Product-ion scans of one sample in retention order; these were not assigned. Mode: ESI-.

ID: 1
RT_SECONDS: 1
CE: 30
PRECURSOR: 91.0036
               m/z Relative intensity
            44.998                100
END

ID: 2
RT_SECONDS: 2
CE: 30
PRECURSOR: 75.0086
               m/z Relative intensity
            72.993                  2
            75.009                100
END

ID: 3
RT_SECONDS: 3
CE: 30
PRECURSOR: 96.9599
               m/z Relative intensity
            78.959                 15
            96.960                100
END

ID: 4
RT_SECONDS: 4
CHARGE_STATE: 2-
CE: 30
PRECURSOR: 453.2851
               m/z Relative intensity
           217.860                 12
           235.871                  9
           263.866                 16
           407.279                100
END

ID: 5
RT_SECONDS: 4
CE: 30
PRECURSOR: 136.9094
               m/z Relative intensity
            90.905                  4
            92.920                100
            93.034                 24
           136.910                  6
END

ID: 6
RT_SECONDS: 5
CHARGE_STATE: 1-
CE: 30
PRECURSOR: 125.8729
               m/z Relative intensity
            41.998                  8
           125.873                100
END

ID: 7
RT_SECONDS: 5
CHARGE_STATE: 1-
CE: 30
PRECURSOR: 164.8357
               m/z Relative intensity
           119.050                  4
           120.915                  4
           136.932                  4
           147.045                 15
           164.836                100
END

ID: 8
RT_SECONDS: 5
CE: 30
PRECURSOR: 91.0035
               m/z Relative intensity
            44.998                100
END

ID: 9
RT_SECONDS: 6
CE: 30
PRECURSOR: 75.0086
               m/z Relative intensity
            72.993                  2
            75.009                100
END

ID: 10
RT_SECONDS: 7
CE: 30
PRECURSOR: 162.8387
               m/z Relative intensity
            44.998                  1
            59.014                  1
            73.029                  2
            91.055                  2
           112.991                  1
           118.992                  1
           119.050                  1
           162.839                100
END

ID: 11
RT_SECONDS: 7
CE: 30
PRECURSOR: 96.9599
               m/z Relative intensity
            78.959                 14
            86.971                  1
            96.960                100
END

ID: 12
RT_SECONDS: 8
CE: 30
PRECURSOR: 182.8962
               m/z Relative intensity
            44.998                  8
            94.917                 84
           125.033                  8
           129.095                  8
           138.906                100
END

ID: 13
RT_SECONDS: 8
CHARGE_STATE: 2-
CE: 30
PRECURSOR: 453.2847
               m/z Relative intensity
           217.860                 19
           235.871                  4
           263.866                 13
           407.279                100
END

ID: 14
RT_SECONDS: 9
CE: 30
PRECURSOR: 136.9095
               m/z Relative intensity
            92.920                100
            93.034                 24
           136.909                  5
END

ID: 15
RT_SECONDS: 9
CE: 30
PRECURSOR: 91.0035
               m/z Relative intensity
            44.998                100
END

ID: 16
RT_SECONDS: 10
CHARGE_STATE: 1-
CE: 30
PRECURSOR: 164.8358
               m/z Relative intensity
            57.075                  3
           147.046                 15
           159.037                  3
           164.836                100
END

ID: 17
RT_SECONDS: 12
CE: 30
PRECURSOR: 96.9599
               m/z Relative intensity
            78.959                 16
            96.960                100
END

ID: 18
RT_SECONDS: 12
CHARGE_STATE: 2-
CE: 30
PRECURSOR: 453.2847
               m/z Relative intensity
           145.931                  5
           217.860                 18
           263.866                 16
           407.279                100
END

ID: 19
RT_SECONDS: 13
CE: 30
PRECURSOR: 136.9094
               m/z Relative intensity
            90.904                  4
            92.920                100
            93.035                 21
           136.910                  6
END

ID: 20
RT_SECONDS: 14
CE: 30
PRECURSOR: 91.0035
               m/z Relative intensity
            44.998                100
END

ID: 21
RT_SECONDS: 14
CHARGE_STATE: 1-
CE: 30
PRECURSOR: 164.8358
               m/z Relative intensity
           147.045                 14
           164.836                100
END

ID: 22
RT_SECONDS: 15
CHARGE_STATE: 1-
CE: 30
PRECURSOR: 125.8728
               m/z Relative intensity
            41.015                  7
            41.998                 14
            53.968                  7
           125.873                100
END

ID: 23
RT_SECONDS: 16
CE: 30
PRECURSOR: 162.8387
               m/z Relative intensity
            44.998                  1
            49.931                  1
            59.014                  2
            91.055                  2
           119.049                  2
           127.869                  1
           147.908                  1
           162.839                100
END

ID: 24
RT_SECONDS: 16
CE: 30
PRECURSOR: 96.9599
               m/z Relative intensity
            55.909                  1
            78.959                 17
            86.900                  1
            96.960                100
END

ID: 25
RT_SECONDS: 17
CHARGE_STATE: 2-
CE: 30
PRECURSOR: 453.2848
               m/z Relative intensity
           217.860                 18
           263.865                 15
           407.279                100
           407.349                  5
END

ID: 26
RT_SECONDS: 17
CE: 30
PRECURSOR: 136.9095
               m/z Relative intensity
            92.920                100
            93.034                 22
END

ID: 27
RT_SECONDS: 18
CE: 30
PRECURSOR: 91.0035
               m/z Relative intensity
            44.998                100
END

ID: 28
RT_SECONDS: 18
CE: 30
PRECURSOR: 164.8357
               m/z Relative intensity
            72.945                  3
            96.959                  3
           147.045                 11
           164.836                100
END

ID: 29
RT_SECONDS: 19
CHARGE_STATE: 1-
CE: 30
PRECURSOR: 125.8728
               m/z Relative intensity
            41.014                  7
            41.999                  6
           125.873                100
END

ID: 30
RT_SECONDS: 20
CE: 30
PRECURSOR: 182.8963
               m/z Relative intensity
            48.897                  8
            54.860                  8
            94.917                100
           138.907                100
END

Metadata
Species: Mus musculus
MS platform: Thermo Orbitrap Exploris 120
Preparation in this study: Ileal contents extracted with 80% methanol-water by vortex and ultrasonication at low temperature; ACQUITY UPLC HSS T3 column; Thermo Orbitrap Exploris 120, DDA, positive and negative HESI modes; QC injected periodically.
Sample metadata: material: ileal contents; dose: 12 mg/kg; extract: 80% methanol-water; time: 8 weeks; strain: C57BL/6J; treatment: sodium fluoride (gavage)
Study: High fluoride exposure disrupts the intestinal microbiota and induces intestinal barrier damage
